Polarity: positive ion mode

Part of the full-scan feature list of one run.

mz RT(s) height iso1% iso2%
409.152 536 1.0e2 - -
281.099 536 7.7e1 - -
487.088 536 6.5e1 - -
827.236 536 3.6e1 53 -
486.086 536 9.6e1 - -
795.303 536 4.4e1 - -
811.277 536 3.3e1 - -
486.081 537 9.2e1 - -
488.255 537 4.8e1 - -
433.229 538 4.6e1 - -
156.972 538 3.4e1 - -
455.207 538 3.7e1 - -
182.976 539 4.9e1 - -
102.015 541 4.7e1 - -
169.977 543 3.7e1 - -
433.228 545 3.4e1 - -
281.100 545 4.1e1 - -
486.079 546 6.1e1 - -
486.089 548 5.0e1 - -
154.989 549 6.0e1 - -
369.157 552 3.6e1 - -
288.286 555 7.5e1 - -
486.090 556 4.7e1 - -
474.238 557 7.6e1 - -
409.152 558 5.4e1 - -
184.985 559 3.6e1 - -
404.198 560 9.0e1 - -
139.988 560 3.6e1 - -
425.126 563 3.4e1 - -
141.958 567 6.6e1 - -
154.988 568 5.4e1 - -
288.286 568 4.4e1 - -
111.981 571 3.5e1 - -
141.960 579 7.2e1 - -
159.969 583 3.4e1 - -
139.987 584 3.6e1 - -
469.265 588 3.6e1 - -
325.230 589 7.3e1 - -
169.980 593 3.5e1 - -
159.967 595 3.3e1 - -
184.985 595 3.7e1 - -
346.285 596 4.5e1 - -
154.992 598 4.2e1 - -
191.178 601 3.3e1 - -
141.961 603 7.4e1 - -
130.967 604 8.5e1 - -
102.015 604 3.7e1 - -
128.950 614 5.8e1 - -
139.987 615 4.1e1 - -
102.013 615 3.4e1 - -
154.986 616 5.0e1 - -
346.287 616 4.5e1 - -
184.987 617 3.6e1 - -
149.954 618 3.5e1 - -
182.975 621 4.8e1 - -
354.275 621 4.6e1 - -
141.958 621 6.4e1 - -
139.989 633 3.9e1 - -
182.970 635 4.4e1 - -
141.962 636 6.4e1 - -
154.987 642 5.1e1 - -
141.960 642 7.1e1 - -
102.019 643 3.3e1 - -
110.018 646 7.6e1 - -
154.990 649 5.0e1 - -
139.988 654 4.0e1 - -
186.960 655 7.7e1 - -
186.957 656 7.9e1 - -
101.068 657 3.4e1 - -
154.986 657 5.1e1 - -
111.983 658 3.8e1 - -
139.986 659 5.2e1 - -
182.970 659 5.0e1 - -
154.989 664 4.8e1 - -
154.984 666 5.1e1 - -
101.070 670 3.6e1 - -
186.958 670 7.8e1 - -
182.973 673 4.2e1 - -
154.989 676 4.3e1 - -
101.073 677 3.8e1 - -
139.989 678 5.3e1 - -
182.973 681 4.6e1 - -
184.983 685 4.5e1 - -
186.959 685 7.3e1 - -
141.960 688 6.2e1 - -
335.274 689 3.6e1 - -
335.271 694 4.3e1 - -
186.957 697 7.6e1 - -
139.991 702 4.6e1 - -
528.393 702 6.3e1 - -
291.248 706 3.3e1 - -
572.422 708 6.6e1 34 -
111.520 708 4.7e1 - -
410.334 708 4.3e1 - -
440.342 710 8.9e1 - -
616.446 711 4.2e1 - -
441.352 711 3.8e1 - -
335.271 712 6.9e1 - -
115.965 712 3.5e1 - -
440.348 713 1.1e2 - -
